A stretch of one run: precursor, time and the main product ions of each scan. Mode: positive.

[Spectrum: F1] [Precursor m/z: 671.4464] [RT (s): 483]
1. 671.4458 / 999
2. 634.4116 / 208
3. 131.0733 / 187
4. 117.0949 / 171
5. 634.9078 / 115
6. 157.1265 / 103
7. 389.2506 / 81
8. 103.0418 / 60
9. 133.0907 / 60
10. 175.1359 / 59
11. 132.0763 / 57
12. 99.0874 / 56
13. 667.9111 / 54
14. 507.3232 / 51
15. 177.1170 / 46
16. 87.0474 / 45
17. 233.1779 / 44
18. 669.4424 / 43

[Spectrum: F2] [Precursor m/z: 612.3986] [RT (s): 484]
1. 612.3983 / 999
2. 117.0959 / 52
3. 175.1361 / 44
4. 583.3938 / 39
5. 447.2605 / 32
6. 117.0598 / 31
7. 583.8892 / 30
8. 505.3000 / 26
9. 389.2484 / 25
10. 313.2017 / 17
11. 389.2130 / 16
12. 563.3420 / 14
13. 131.0736 / 14
14. 99.0854 / 13
15. 279.2357 / 13
16. 584.4024 / 13
17. 115.0790 / 12
18. 371.2403 / 12

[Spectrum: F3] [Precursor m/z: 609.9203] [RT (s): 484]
1. 583.3911 / 999
2. 583.8953 / 710
3. 117.0946 / 680
4. 563.3419 / 578
5. 233.1758 / 468
6. 175.1341 / 450
7. 117.0577 / 436
8. 99.0845 / 414
9. 447.2571 / 400
10. 389.2519 / 378
11. 505.3019 / 349
12. 279.2372 / 340
13. 606.4123 / 304
14. 331.1763 / 287
15. 389.2276 / 261
16. 157.1242 / 255
17. 131.0743 / 251
18. 186.1283 / 251

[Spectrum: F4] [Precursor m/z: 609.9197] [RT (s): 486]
1. 326.2163 / 999
2. 325.2146 / 824
3. 117.0948 / 442
4. 583.3885 / 431
5. 175.1364 / 379
6. 563.3405 / 335
7. 505.2981 / 322
8. 447.2575 / 262
9. 389.2557 / 245
10. 606.4192 / 226
11. 327.2198 / 221
12. 583.8956 / 214
13. 117.0590 / 200
14. 389.2178 / 187
15. 157.1091 / 162
16. 115.0787 / 155
17. 607.4161 / 138
18. 371.2401 / 126

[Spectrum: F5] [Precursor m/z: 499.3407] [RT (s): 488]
1. 499.3394 / 999
2. 497.3596 / 220
3. 497.3212 / 104
4. 497.2831 / 45
5. 459.2816 / 37
6. 481.3270 / 27
7. 177.0943 / 21
8. 482.3354 / 19
9. 479.3539 / 18

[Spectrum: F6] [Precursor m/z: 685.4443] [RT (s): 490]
1. 685.4441 / 999
2. 175.1360 / 55
3. 117.0949 / 51
4. 593.3550 / 34
5. 535.3085 / 34
6. 419.2265 / 31
7. 651.3911 / 31
8. 313.2029 / 28
9. 389.2501 / 28
10. 233.1773 / 27
11. 186.1270 / 24
12. 157.1085 / 22
13. 477.2657 / 22
14. 99.0848 / 22
15. 103.0438 / 21
16. 157.1232 / 20
17. 447.2956 / 17
18. 361.1877 / 16

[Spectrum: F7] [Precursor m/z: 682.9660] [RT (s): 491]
1. 117.0950 / 999
2. 175.1364 / 773
3. 233.1768 / 549
4. 419.2250 / 417
5. 389.2542 / 414
6. 103.0428 / 342
7. 593.3525 / 335
8. 651.3955 / 303
9. 535.3084 / 300
10. 115.0799 / 280
11. 679.4544 / 280
12. 447.2907 / 279
13. 99.0849 / 253
14. 361.1867 / 227
15. 477.2705 / 223
16. 313.2000 / 211
17. 157.1076 / 208
18. 331.2117 / 198

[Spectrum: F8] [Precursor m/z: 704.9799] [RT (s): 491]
1. 701.4719 / 999
2. 117.0955 / 928
3. 175.1370 / 489
4. 701.9756 / 420
5. 115.0792 / 336
6. 157.1251 / 336
7. 521.3001 / 298
8. 389.2571 / 268
9. 695.4185 / 264
10. 579.3386 / 254
11. 233.1779 / 251
12. 103.0431 / 199
13. 99.0845 / 191
14. 108.0905 / 191
15. 463.2583 / 184
16. 637.3840 / 184
17. 702.4612 / 179
18. 131.0733 / 177

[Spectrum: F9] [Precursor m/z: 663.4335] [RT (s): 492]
1. 663.4308 / 999
2. 117.0945 / 53
3. 175.1351 / 42
4. 375.2011 / 38
5. 661.4662 / 34
6. 607.3640 / 31
7. 433.2417 / 27
8. 103.0427 / 25
9. 634.4290 / 23
10. 491.2818 / 21
11. 549.3257 / 20
12. 447.2952 / 20
13. 233.1788 / 18
14. 157.1086 / 18
15. 99.0852 / 18
16. 157.1255 / 18
17. 389.2525 / 17
18. 87.0500 / 16

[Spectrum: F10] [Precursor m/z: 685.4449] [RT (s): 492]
1. 685.4443 / 999
2. 117.0952 / 62
3. 175.1375 / 38
4. 477.2697 / 34
5. 103.0438 / 33
6. 651.3962 / 30
7. 389.2542 / 30
8. 157.1069 / 28
9. 535.3094 / 28
10. 313.1999 / 27
11. 593.3500 / 26
12. 447.2940 / 25
13. 419.2255 / 24
14. 361.1848 / 23
15. 186.1252 / 21
16. 157.1260 / 20
17. 233.1765 / 20
18. 115.0807 / 17

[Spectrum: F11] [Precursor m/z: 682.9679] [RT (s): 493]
1. 679.4573 / 999
2. 117.0940 / 659
3. 175.1363 / 541
4. 679.9610 / 468
5. 233.1793 / 417
6. 651.3923 / 404
7. 477.2732 / 324
8. 593.3482 / 318
9. 157.1074 / 238
10. 186.1259 / 220
11. 99.0851 / 207
12. 103.0450 / 185
13. 115.0795 / 185
14. 447.2962 / 181
15. 656.4404 / 181
16. 419.2221 / 180
17. 680.4606 / 169
18. 389.2514 / 167

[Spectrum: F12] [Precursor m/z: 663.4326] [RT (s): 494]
1. 663.4312 / 999
2. 117.0953 / 77
3. 175.1354 / 58
4. 433.2410 / 33
5. 491.2850 / 30
6. 661.4594 / 28
7. 607.3636 / 28
8. 103.0434 / 27
9. 389.2533 / 27
10. 99.0858 / 25
11. 375.2030 / 25
12. 549.3220 / 25
13. 186.1294 / 22
14. 233.1762 / 20
15. 634.4231 / 20
16. 157.1070 / 19
17. 447.2902 / 19
18. 634.9288 / 18

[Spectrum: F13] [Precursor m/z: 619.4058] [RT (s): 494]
1. 619.4033 / 999
2. 583.3929 / 317
3. 583.8947 / 164
4. 131.0744 / 155
5. 584.4006 / 104
6. 117.0935 / 89
7. 337.2383 / 67
8. 616.3805 / 59
9. 389.2559 / 52
10. 617.4331 / 46
11. 617.3286 / 43
12. 584.8965 / 41
13. 115.0796 / 39
14. 189.1177 / 36
15. 157.1263 / 34
16. 87.0492 / 34
17. 540.0034 / 33
18. 135.1213 / 32

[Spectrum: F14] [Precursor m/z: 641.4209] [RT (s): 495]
1. 641.4176 / 999
2. 117.0961 / 68
3. 612.4138 / 56
4. 175.1376 / 39
5. 389.2130 / 29
6. 563.3428 / 28
7. 389.2533 / 26
8. 157.1246 / 26
9. 233.1795 / 25
10. 612.9163 / 25
11. 621.3849 / 24
12. 447.2552 / 23
13. 313.1986 / 22
14. 447.2968 / 22
15. 115.0802 / 20
16. 505.3098 / 20
17. 87.0493 / 19
18. 331.2085 / 19

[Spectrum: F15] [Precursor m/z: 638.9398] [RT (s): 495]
1. 117.0942 / 999
2. 175.1358 / 947
3. 612.4144 / 600
4. 612.9181 / 488
5. 233.1792 / 404
6. 563.3409 / 395
7. 117.0580 / 388
8. 157.1108 / 378
9. 635.4107 / 365
10. 99.0861 / 340
11. 447.2505 / 307
12. 389.2161 / 298
13. 505.3336 / 274
14. 331.1770 / 273
15. 186.1296 / 262
16. 505.3015 / 256
17. 582.0521 / 255
18. 389.2523 / 253

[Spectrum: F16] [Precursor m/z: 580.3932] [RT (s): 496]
1. 117.0951 / 999
2. 505.3365 / 987
3. 389.2506 / 897
4. 447.2932 / 794
5. 175.1357 / 792
6. 539.3073 / 505
7. 313.2034 / 496
8. 331.2119 / 394
9. 563.3777 / 389
10. 577.3820 / 366
11. 461.2821 / 345
12. 87.0485 / 340
13. 429.2882 / 333
14. 578.3435 / 305
15. 81.0360 / 298
16. 99.0837 / 284
17. 481.2619 / 268
18. 157.1260 / 263

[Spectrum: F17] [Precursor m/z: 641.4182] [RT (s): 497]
1. 641.4180 / 999
2. 117.0953 / 58
3. 612.4179 / 50
4. 175.1365 / 36
5. 389.2126 / 32
6. 389.2498 / 24
7. 563.3380 / 23
8. 612.9175 / 23
9. 621.3884 / 23
10. 331.2153 / 22
11. 505.3030 / 20
12. 447.2591 / 19
13. 447.2946 / 16
14. 313.2039 / 15
15. 99.0849 / 15
16. 117.0584 / 15
17. 233.1817 / 15
18. 613.4183 / 13

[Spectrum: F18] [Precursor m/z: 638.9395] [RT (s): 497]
1. 117.0956 / 999
2. 612.4152 / 615
3. 175.1361 / 582
4. 621.3824 / 423
5. 612.9184 / 414
6. 331.1765 / 370
7. 447.2571 / 366
8. 117.0598 / 356
9. 563.3431 / 347
10. 389.2542 / 318
11. 635.4246 / 285
12. 233.1757 / 283
13. 157.1253 / 280
14. 115.0792 / 267
15. 99.0836 / 254
16. 255.1590 / 231
17. 389.2159 / 225
18. 505.3026 / 220

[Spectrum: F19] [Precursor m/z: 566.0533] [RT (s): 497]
1. 145.0894 / 999
2. 389.2526 / 472
3. 553.3193 / 406
4. 447.2909 / 394
5. 175.1354 / 360
6. 313.2017 / 314
7. 177.1149 / 296
8. 331.2194 / 273
9. 563.3759 / 269
10. 155.0148 / 243
11. 495.2888 / 239
12. 133.0903 / 228
13. 117.0959 / 182
14. 157.1268 / 165
15. 87.0507 / 155
16. 371.2446 / 152
17. 549.3495 / 152
18. 437.2340 / 150

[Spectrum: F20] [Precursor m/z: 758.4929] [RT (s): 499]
1. 758.4915 / 999
2. 175.1364 / 96
3. 117.0960 / 87
4. 157.1069 / 46
5. 186.1281 / 45
6. 233.1778 / 42
7. 389.2535 / 42
8. 681.4026 / 40
9. 739.4485 / 33
10. 447.2935 / 29
11. 565.3239 / 28
12. 505.3390 / 28
13. 331.2094 / 26
14. 99.0857 / 25
15. 623.3558 / 25
16. 115.0803 / 23
17. 313.2005 / 22
18. 103.0440 / 21

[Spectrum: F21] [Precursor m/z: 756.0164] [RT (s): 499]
1. 117.0952 / 999
2. 175.1365 / 795
3. 752.4971 / 495
4. 186.1281 / 352
5. 753.0065 / 307
6. 157.1245 / 299
7. 103.0432 / 283
8. 233.1790 / 261
9. 87.0484 / 245
10. 99.0853 / 245
11. 507.2784 / 243
12. 739.4478 / 242
13. 389.2564 / 241
14. 623.3600 / 220
15. 565.3200 / 218
16. 447.2856 / 217
17. 157.1092 / 213
18. 449.2372 / 211

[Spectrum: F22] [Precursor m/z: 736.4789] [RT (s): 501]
1. 736.4785 / 999
2. 117.0956 / 89
3. 175.1358 / 74
4. 157.1259 / 46
5. 447.2942 / 42
6. 99.0856 / 32
7. 233.1764 / 31
8. 389.2536 / 29
9. 579.3327 / 28
10. 505.3346 / 28
11. 313.2029 / 28
12. 463.2515 / 26
13. 695.4207 / 26
14. 521.2950 / 25
15. 331.2091 / 24
16. 637.3779 / 24
17. 157.1075 / 22
18. 186.1284 / 21

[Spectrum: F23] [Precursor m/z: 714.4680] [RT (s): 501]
1. 714.4650 / 999
2. 117.0952 / 73
3. 175.1364 / 50
4. 651.3935 / 34
5. 709.4323 / 33
6. 389.2540 / 33
7. 186.1289 / 30
8. 477.2669 / 26
9. 419.2265 / 26
10. 361.1845 / 24
11. 313.2020 / 24
12. 233.1761 / 23
13. 447.2956 / 22
14. 593.3555 / 21
15. 157.1080 / 21
16. 99.0861 / 20
17. 103.0421 / 19
18. 157.1261 / 17

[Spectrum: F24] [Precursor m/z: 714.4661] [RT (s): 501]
1. 714.4648 / 999
2. 117.0951 / 79
3. 175.1365 / 49
4. 477.2693 / 42
5. 389.2515 / 32
6. 157.1082 / 31
7. 651.3933 / 29
8. 103.0431 / 28
9. 709.4330 / 27
10. 447.2937 / 26
11. 99.0841 / 25
12. 593.3500 / 24
13. 535.3107 / 24
14. 313.2030 / 24
15. 233.1780 / 24
16. 157.1224 / 23
17. 505.3375 / 22
18. 419.2273 / 21

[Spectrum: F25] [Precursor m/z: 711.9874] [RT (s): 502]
1. 117.0953 / 999
2. 175.1358 / 716
3. 233.1767 / 423
4. 709.4374 / 347
5. 103.0434 / 342
6. 389.2542 / 328
7. 99.0847 / 296
8. 157.1264 / 295
9. 157.1075 / 287
10. 651.3909 / 281
11. 186.1271 / 274
12. 419.2307 / 261
13. 593.3533 / 226
14. 447.2963 / 225
15. 313.2015 / 223
16. 115.0795 / 221
17. 535.3090 / 205
18. 361.1841 / 189

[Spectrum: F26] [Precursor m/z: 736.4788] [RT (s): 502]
1. 736.4786 / 999
2. 117.0955 / 102
3. 175.1366 / 88
4. 233.1781 / 51
5. 521.2938 / 37
6. 389.2505 / 37
7. 447.2919 / 36
8. 157.1092 / 35
9. 313.2017 / 33
10. 186.1271 / 33
11. 579.3411 / 32
12. 695.4226 / 32
13. 99.0847 / 31
14. 637.3747 / 31
15. 115.0789 / 29
16. 103.0428 / 27
17. 505.3333 / 23
18. 405.2130 / 23

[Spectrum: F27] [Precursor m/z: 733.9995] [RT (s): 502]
1. 117.0951 / 999
2. 730.4919 / 960
3. 175.1371 / 705
4. 730.9959 / 676
5. 186.1267 / 447
6. 99.0850 / 346
7. 233.1776 / 336
8. 695.4133 / 334
9. 579.3411 / 293
10. 157.1270 / 291
11. 103.0434 / 290
12. 115.0784 / 284
13. 389.2520 / 266
14. 637.3720 / 237
15. 729.9913 / 228
16. 157.1081 / 223
17. 137.1107 / 205
18. 621.4245 / 198

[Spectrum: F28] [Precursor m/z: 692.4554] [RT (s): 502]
1. 692.4525 / 999
2. 117.0954 / 78
3. 175.1358 / 53
4. 665.4085 / 33
5. 233.1778 / 29
6. 157.1070 / 29
7. 607.3633 / 26
8. 99.0851 / 26
9. 389.2508 / 25
10. 447.2962 / 25
11. 103.0426 / 23
12. 505.3380 / 21
13. 115.0808 / 20
14. 375.2002 / 20
15. 186.1275 / 19
16. 491.2816 / 18
17. 433.2428 / 17
18. 549.3256 / 17

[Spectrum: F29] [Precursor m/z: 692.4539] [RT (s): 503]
1. 692.4531 / 999
2. 117.0957 / 51
3. 175.1372 / 48
4. 389.2537 / 38
5. 233.1769 / 32
6. 433.2425 / 31
7. 665.4113 / 30
8. 103.0428 / 30
9. 186.1277 / 28
10. 491.2812 / 27
11. 157.1076 / 27
12. 375.2018 / 26
13. 157.1261 / 23
14. 549.3205 / 22
15. 447.2922 / 21
16. 607.3625 / 19
17. 663.4436 / 17
18. 313.2004 / 16

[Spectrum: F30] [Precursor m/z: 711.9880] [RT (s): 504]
1. 175.1362 / 999
2. 117.0954 / 943
3. 708.4781 / 839
4. 709.4458 / 743
5. 157.1264 / 500
6. 389.2564 / 497
7. 233.1795 / 469
8. 477.2691 / 439
9. 708.7891 / 397
10. 593.3568 / 383
11. 709.1229 / 368
12. 361.1848 / 345
13. 447.2969 / 337
14. 708.9808 / 333
15. 157.1061 / 330
16. 87.0487 / 328
17. 419.2248 / 321
18. 103.0431 / 320

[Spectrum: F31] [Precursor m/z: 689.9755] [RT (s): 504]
1. 117.0960 / 999
2. 175.1366 / 612
3. 233.1759 / 456
4. 447.2974 / 431
5. 99.0859 / 374
6. 665.4103 / 372
7. 549.3243 / 365
8. 389.2505 / 347
9. 433.2416 / 320
10. 607.3713 / 301
11. 103.0439 / 295
12. 663.4517 / 293
13. 186.1262 / 287
14. 161.0844 / 253
15. 491.2852 / 243
16. 115.0791 / 227
17. 505.3351 / 221
18. 375.2001 / 217

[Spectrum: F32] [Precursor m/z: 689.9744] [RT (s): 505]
1. 117.0953 / 999
2. 175.1358 / 803
3. 491.2849 / 479
4. 686.4620 / 448
5. 389.2544 / 428
6. 607.3685 / 392
7. 233.1781 / 380
8. 549.3259 / 362
9. 433.2418 / 352
10. 157.1259 / 340
11. 186.1281 / 313
12. 375.1969 / 293
13. 99.0845 / 287
14. 447.2951 / 280
15. 313.2012 / 276
16. 115.0796 / 267
17. 665.4070 / 258
18. 103.0431 / 242

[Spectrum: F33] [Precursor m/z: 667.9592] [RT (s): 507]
1. 117.0955 / 999
2. 175.1369 / 875
3. 665.4365 / 601
4. 665.4802 / 587
5. 115.0778 / 573
6. 117.0596 / 569
7. 665.0975 / 567
8. 641.4348 / 536
9. 447.2879 / 521
10. 108.0895 / 506
11. 641.9330 / 485
12. 233.1788 / 415
13. 331.2091 / 405
14. 157.1249 / 403
15. 505.2963 / 402
16. 186.1285 / 362
17. 389.2153 / 350
18. 563.3433 / 325

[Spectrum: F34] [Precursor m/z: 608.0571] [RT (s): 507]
1. 369.3546 / 999
2. 370.3572 / 340
3. 447.2914 / 286
4. 175.1390 / 283
5. 117.0955 / 239
6. 505.3339 / 213
7. 606.3893 / 210
8. 606.0535 / 205
9. 389.2545 / 202
10. 257.2289 / 170
11. 285.2615 / 154
12. 163.1522 / 148
13. 87.0479 / 142
14. 135.1217 / 139
15. 563.3807 / 125
16. 313.1997 / 118
17. 109.1061 / 115
18. 189.1668 / 113

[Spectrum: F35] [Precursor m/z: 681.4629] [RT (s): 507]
1. 679.4401 / 999
2. 679.7716 / 981
3. 175.1381 / 424
4. 117.0948 / 423
5. 678.4426 / 358
6. 115.0785 / 286
7. 677.9283 / 170
8. 651.4350 / 160
9. 99.0835 / 148
10. 157.1254 / 144
11. 477.3022 / 135
12. 535.3450 / 130
13. 607.3656 / 125
14. 447.2889 / 123
15. 593.3908 / 121
16. 233.1765 / 113
17. 389.2533 / 109
18. 419.2632 / 109

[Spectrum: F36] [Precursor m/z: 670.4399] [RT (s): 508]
1. 670.4406 / 999
2. 117.0958 / 63
3. 175.1358 / 62
4. 447.2601 / 42
5. 505.3022 / 35
6. 389.2165 / 34
7. 641.4433 / 31
8. 389.2564 / 30
9. 447.2960 / 30
10. 641.9386 / 27
11. 621.3814 / 27
12. 563.3439 / 22
13. 157.1267 / 22
14. 331.2104 / 21
15. 117.0593 / 21
16. 233.1770 / 20
17. 186.1262 / 19
18. 313.2031 / 19

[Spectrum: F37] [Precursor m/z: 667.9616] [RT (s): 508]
1. 665.1028 / 999
2. 117.0945 / 810
3. 664.7620 / 734
4. 665.4331 / 632
5. 175.1361 / 501
6. 447.2607 / 398
7. 447.2881 / 397
8. 117.0590 / 396
9. 505.3032 / 386
10. 389.2534 / 357
11. 157.1277 / 343
12. 621.3885 / 327
13. 233.1784 / 306
14. 641.4373 / 301
15. 389.2142 / 276
16. 665.7675 / 265
17. 157.1081 / 248
18. 563.3469 / 230

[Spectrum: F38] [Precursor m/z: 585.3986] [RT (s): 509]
1. 389.2549 / 999
2. 117.0968 / 879
3. 447.2945 / 618
4. 553.3209 / 504
5. 175.1358 / 473
6. 505.3365 / 442
7. 437.2390 / 418
8. 495.2735 / 414
9. 390.2563 / 332
10. 371.2448 / 321
11. 331.2120 / 309
12. 563.3832 / 292
13. 313.2010 / 290
14. 133.0893 / 281
15. 583.3878 / 275
16. 115.0799 / 269
17. 583.8753 / 256
18. 99.0849 / 247

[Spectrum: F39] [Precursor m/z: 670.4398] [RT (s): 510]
1. 670.4395 / 999
2. 117.0956 / 53
3. 447.2609 / 46
4. 175.1357 / 41
5. 505.3013 / 36
6. 563.3448 / 35
7. 389.2501 / 29
8. 389.2168 / 28
9. 621.3814 / 27
10. 313.1999 / 27
11. 641.4359 / 26
12. 641.9389 / 25
13. 117.0575 / 25
14. 157.1089 / 24
15. 233.1764 / 24
16. 186.1268 / 24
17. 331.2124 / 18
18. 99.0852 / 17

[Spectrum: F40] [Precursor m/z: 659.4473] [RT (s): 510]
1. 117.0956 / 999
2. 117.0597 / 481
3. 99.0850 / 461
4. 447.2584 / 439
5. 157.1268 / 437
6. 175.1359 / 404
7. 621.3863 / 377
8. 87.0492 / 345
9. 505.3031 / 293
10. 115.0806 / 291
11. 564.3455 / 280
12. 447.2881 / 260
13. 563.3344 / 237
14. 177.1148 / 207
15. 656.4174 / 204
16. 389.2482 / 203
17. 233.1742 / 201
18. 506.3085 / 182

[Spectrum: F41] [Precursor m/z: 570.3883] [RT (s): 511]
1. 447.2924 / 999
2. 313.2002 / 875
3. 567.3384 / 875
4. 175.1383 / 854
5. 117.0951 / 817
6. 389.2520 / 736
7. 371.2434 / 730
8. 331.2112 / 711
9. 509.2968 / 680
10. 411.2489 / 653
11. 99.0861 / 646
12. 393.2138 / 625
13. 505.3386 / 554
14. 390.2558 / 544
15. 563.3834 / 504
16. 382.2213 / 458
17. 188.1065 / 455
18. 177.1146 / 442

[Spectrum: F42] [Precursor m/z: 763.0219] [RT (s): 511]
1. 117.0958 / 999
2. 175.1366 / 682
3. 233.1777 / 426
4. 157.1259 / 396
5. 637.3830 / 323
6. 389.2523 / 322
7. 695.4165 / 319
8. 186.1292 / 300
9. 103.0432 / 272
10. 521.2968 / 272
11. 759.5145 / 267
12. 447.2933 / 260
13. 579.3409 / 250
14. 405.2088 / 240
15. 505.3329 / 233
16. 313.2024 / 228
17. 753.4672 / 226
18. 115.0798 / 221

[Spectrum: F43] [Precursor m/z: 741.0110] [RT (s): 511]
1. 117.0950 / 999
2. 175.1378 / 870
3. 233.1781 / 494
4. 447.2897 / 359
5. 157.1248 / 353
6. 87.0486 / 326
7. 157.1098 / 293
8. 737.4933 / 287
9. 505.3351 / 276
10. 115.0786 / 275
11. 709.4344 / 274
12. 389.2551 / 251
13. 593.3497 / 247
14. 103.0441 / 245
15. 651.3871 / 230
16. 186.1285 / 219
17. 477.2729 / 211
18. 205.1102 / 207

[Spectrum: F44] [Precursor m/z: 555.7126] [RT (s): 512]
1. 355.0727 / 999
2. 223.0658 / 834
3. 299.0634 / 816
4. 225.0455 / 581
5. 285.0117 / 450
6. 356.0757 / 242
7. 281.0533 / 192
8. 357.0680 / 192
9. 224.0676 / 153
10. 300.0650 / 149
11. 286.0132 / 143
12. 73.0534 / 135
13. 371.1032 / 113
14. 267.0010 / 104
15. 359.0308 / 94
16. 117.0952 / 90
17. 447.2908 / 86
18. 226.0478 / 80

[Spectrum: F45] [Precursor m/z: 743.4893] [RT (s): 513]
1. 743.4877 / 999
2. 117.0953 / 87
3. 175.1370 / 63
4. 233.1776 / 50
5. 389.2523 / 47
6. 709.4355 / 43
7. 447.2936 / 40
8. 535.3077 / 40
9. 186.1283 / 38
10. 157.1073 / 37
11. 651.3973 / 36
12. 505.3353 / 34
13. 419.2251 / 33
14. 593.3510 / 32
15. 157.1243 / 30
16. 313.2030 / 30
17. 99.0854 / 28
18. 563.3770 / 28

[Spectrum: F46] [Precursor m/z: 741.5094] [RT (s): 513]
1. 117.0952 / 999
2. 175.1363 / 870
3. 233.1779 / 420
4. 447.2936 / 408
5. 186.1273 / 382
6. 157.1261 / 377
7. 651.3943 / 358
8. 103.0435 / 338
9. 389.2511 / 334
10. 535.3121 / 322
11. 157.1088 / 298
12. 419.2271 / 298
13. 709.4333 / 292
14. 593.3484 / 288
15. 505.3348 / 261
16. 99.0855 / 258
17. 477.2717 / 231
18. 563.3727 / 230

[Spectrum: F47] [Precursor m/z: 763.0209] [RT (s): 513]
1. 117.0954 / 999
2. 759.5147 / 918
3. 175.1358 / 709
4. 233.1777 / 550
5. 637.3762 / 492
6. 186.1269 / 432
7. 760.0064 / 415
8. 157.1243 / 376
9. 753.4704 / 360
10. 760.5173 / 340
11. 157.1064 / 333
12. 99.0846 / 317
13. 103.0425 / 292
14. 695.4187 / 280
15. 115.0803 / 279
16. 447.2937 / 269
17. 759.0059 / 266
18. 579.3440 / 232

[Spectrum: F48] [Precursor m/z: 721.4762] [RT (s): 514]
1. 721.4746 / 999
2. 117.0953 / 79
3. 175.1367 / 64
4. 389.2540 / 48
5. 665.4088 / 42
6. 233.1776 / 40
7. 607.3685 / 36
8. 433.2416 / 36
9. 447.2918 / 33
10. 186.1270 / 32
11. 491.2840 / 29
12. 505.3354 / 28
13. 375.2025 / 28
14. 313.2010 / 26
15. 103.0435 / 25
16. 549.3292 / 25
17. 157.1108 / 24
18. 115.0791 / 23

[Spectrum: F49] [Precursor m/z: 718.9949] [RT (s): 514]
1. 117.0955 / 999
2. 175.1357 / 744
3. 233.1774 / 518
4. 157.1261 / 475
5. 549.3281 / 436
6. 433.2411 / 432
7. 665.4091 / 409
8. 103.0437 / 369
9. 447.2937 / 334
10. 389.2513 / 320
11. 108.0915 / 296
12. 313.2025 / 294
13. 115.0789 / 272
14. 491.2868 / 257
15. 157.1060 / 250
16. 607.3677 / 244
17. 375.2015 / 238
18. 99.0854 / 235

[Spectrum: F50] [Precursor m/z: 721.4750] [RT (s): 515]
1. 721.4731 / 999
2. 117.0954 / 98
3. 175.1364 / 68
4. 389.2535 / 44
5. 665.4106 / 43
6. 433.2440 / 41
7. 233.1781 / 39
8. 447.2905 / 39
9. 157.1260 / 33
10. 505.3321 / 33
11. 103.0434 / 32
12. 491.2834 / 30
13. 157.1075 / 27
14. 549.3266 / 25
15. 375.2025 / 24
16. 607.3694 / 22
17. 99.0851 / 21
18. 255.1595 / 18

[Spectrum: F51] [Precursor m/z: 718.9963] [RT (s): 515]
1. 117.0945 / 999
2. 175.1367 / 683
3. 233.1780 / 515
4. 103.0434 / 405
5. 433.2409 / 364
6. 447.2943 / 363
7. 389.2543 / 360
8. 607.3666 / 341
9. 157.1269 / 329
10. 491.2871 / 313
11. 115.0796 / 276
12. 665.4069 / 270
13. 313.2021 / 256
14. 99.0848 / 254
15. 375.2012 / 253
16. 108.0908 / 224
17. 549.3261 / 223
18. 505.3349 / 213

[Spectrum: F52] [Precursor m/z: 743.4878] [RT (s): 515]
1. 743.4865 / 999
2. 117.0952 / 107
3. 175.1360 / 98
4. 389.2530 / 54
5. 157.1255 / 53
6. 447.2933 / 51
7. 651.3932 / 44
8. 505.3351 / 40
9. 157.1074 / 40
10. 233.1775 / 40
11. 115.0805 / 37
12. 419.2297 / 37
13. 535.3116 / 37
14. 709.4396 / 33
15. 186.1279 / 32
16. 177.1163 / 30
17. 593.3555 / 30
18. 99.0848 / 30

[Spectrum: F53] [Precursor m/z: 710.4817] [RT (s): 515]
1. 117.0949 / 999
2. 175.1367 / 565
3. 103.0436 / 558
4. 707.4702 / 543
5. 433.2442 / 491
6. 157.1246 / 437
7. 607.3658 / 416
8. 233.1777 / 385
9. 491.2828 / 382
10. 707.9775 / 382
11. 665.4118 / 369
12. 375.1991 / 347
13. 549.3229 / 337
14. 708.4717 / 311
15. 99.0852 / 306
16. 115.0792 / 238
17. 161.0847 / 184
18. 447.2927 / 160

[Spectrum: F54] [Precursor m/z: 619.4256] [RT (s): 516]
1. 117.0962 / 999
2. 175.1381 / 746
3. 133.0902 / 727
4. 389.2512 / 675
5. 447.2930 / 576
6. 115.0811 / 460
7. 233.1785 / 457
8. 505.3388 / 399
9. 597.3447 / 369
10. 539.3019 / 366
11. 99.0856 / 339
12. 563.3749 / 317
13. 331.2173 / 313
14. 481.2635 / 310
15. 157.1216 / 303
16. 177.1156 / 301
17. 484.3001 / 277
18. 87.0480 / 275

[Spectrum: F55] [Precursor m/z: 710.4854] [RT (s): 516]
1. 117.0947 / 999
2. 175.1356 / 647
3. 707.4695 / 469
4. 99.0851 / 412
5. 177.1173 / 394
6. 233.1789 / 383
7. 144.0811 / 358
8. 708.4719 / 357
9. 491.2882 / 356
10. 89.0658 / 341
11. 87.0494 / 333
12. 549.3244 / 319
13. 115.0790 / 312
14. 103.0437 / 296
15. 607.3659 / 291
16. 665.4097 / 288
17. 133.0896 / 271
18. 375.2019 / 242

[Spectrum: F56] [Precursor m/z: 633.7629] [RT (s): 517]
1. 117.0955 / 999
2. 505.3369 / 869
3. 175.1363 / 790
4. 447.2935 / 730
5. 389.2528 / 720
6. 563.3764 / 591
7. 621.4214 / 405
8. 331.2096 / 344
9. 313.2041 / 286
10. 506.3408 / 251
11. 525.2885 / 245
12. 371.2430 / 239
13. 622.4219 / 237
14. 108.0896 / 231
15. 99.0856 / 222
16. 564.3779 / 211
17. 233.1766 / 208
18. 157.1261 / 198

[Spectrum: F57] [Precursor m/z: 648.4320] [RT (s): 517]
1. 648.4268 / 999
2. 612.4177 / 234
3. 612.9144 / 169
4. 117.0953 / 149
5. 505.3389 / 87
6. 447.2909 / 76
7. 645.4087 / 73
8. 389.2527 / 73
9. 563.3804 / 71
10. 613.4243 / 62
11. 233.1787 / 51
12. 175.1375 / 47
13. 331.2167 / 47
14. 461.2754 / 45
15. 627.3498 / 41
16. 645.4673 / 40
17. 133.0903 / 40
18. 403.2332 / 39

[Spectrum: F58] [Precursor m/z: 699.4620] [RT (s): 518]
1. 699.4611 / 999
2. 117.0956 / 84
3. 175.1364 / 67
4. 389.2204 / 43
5. 447.2596 / 42
6. 563.3441 / 41
7. 233.1785 / 35
8. 157.1284 / 34
9. 389.2535 / 32
10. 447.2895 / 32
11. 679.4326 / 31
12. 505.3028 / 30
13. 621.3975 / 30
14. 115.0790 / 29
15. 133.0900 / 27
16. 670.4634 / 27
17. 87.0495 / 27
18. 313.2018 / 27

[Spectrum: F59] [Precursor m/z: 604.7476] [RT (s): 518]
1. 117.0949 / 999
2. 175.1370 / 695
3. 447.2944 / 623
4. 389.2510 / 550
5. 505.3356 / 525
6. 133.0900 / 456
7. 437.2367 / 428
8. 369.3569 / 394
9. 331.2126 / 348
10. 371.2413 / 317
11. 495.2817 / 315
12. 553.3229 / 302
13. 313.2005 / 295
14. 115.0794 / 253
15. 563.3798 / 253
16. 491.3070 / 242
17. 549.3497 / 235
18. 177.1152 / 207

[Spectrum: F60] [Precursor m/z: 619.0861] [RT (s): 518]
1. 117.0954 / 999
2. 447.2948 / 992
3. 389.2525 / 939
4. 175.1370 / 882
5. 597.3500 / 734
6. 505.3392 / 638
7. 313.2031 / 554
8. 331.2101 / 498
9. 133.0904 / 442
10. 115.0793 / 434
11. 371.2442 / 411
12. 233.1742 / 400
13. 481.2650 / 399
14. 539.3070 / 399
15. 87.0496 / 346
16. 616.0578 / 309
17. 563.3765 / 305
18. 177.1165 / 300

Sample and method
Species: Mus musculus
MS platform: impact
Study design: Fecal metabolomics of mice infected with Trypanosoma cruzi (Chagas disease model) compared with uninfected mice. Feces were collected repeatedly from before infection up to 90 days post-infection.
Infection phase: post
Health: Chagas disease (infected)
Treatment: Trypanosoma cruzi infection (CL+Luc)
Latitude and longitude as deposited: 32.84 N, 117.26 W
Material: feces
Method: LC-MS C18 positive ESI, maXis Impact
Extract: 50% methanol
Time: day 7 post-infection
Tags: Chagas, fecal, Trypanosoma cruzi
MassIVE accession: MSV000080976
